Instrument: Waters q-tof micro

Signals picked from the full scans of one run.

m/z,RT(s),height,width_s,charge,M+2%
901.576,268,2.0e3,3,1,-
617.552,268,2.0e3,6,-,-
626.531,268,1.3e3,2,-,-
655.567,268,3.4e3,5,-,-
784.739,268,3.1e3,3,-,-
725.533,268,2.5e3,3,1,-
785.036,268,2.4e3,3,-,-
784.872,268,7.0e3,2,-,-
641.550,268,3.1e3,3,1,-
837.541,268,2.7e3,3,-,-
712.517,268,2.3e3,2,-,-
784.844,268,2.3e3,2,-,-
842.634,268,1.7e3,3,1,-
627.529,268,1.5e3,1,-,-
822.536,269,5.8e3,2,1,22
788.606,269,4.3e3,2,-,-
655.561,269,3.3e3,3,-,-
816.591,269,2.0e3,2,-,-
800.544,269,1.6e3,3,-,-
915.598,269,1.9e3,3,-,-
602.520,269,1.6e3,2,-,-
691.506,269,1.1e4,2,-,-
549.488,269,5.4e3,3,1,-
719.530,269,2.7e3,2,-,-
672.500,269,2.4e3,3,1,-
712.489,269,2.0e3,3,-,-
613.554,269,2.6e3,3,1,-
873.583,269,2.0e3,2,-,-
850.633,269,1.9e3,3,-,-
1179.844,269,1.5e3,2,-,-
848.616,270,1.1e4,4,1,15
848.553,270,3.6e3,4,-,-
739.515,270,2.5e3,3,-,-
739.551,270,2.3e3,2,-,-
1160.845,270,1.4e3,3,-,-
900.576,271,1.5e3,3,1,-
764.527,271,6.6e3,6,1,-
698.513,271,4.9e3,3,1,13
778.554,271,3.2e3,1,-,-
770.557,271,6.7e3,1,1,-
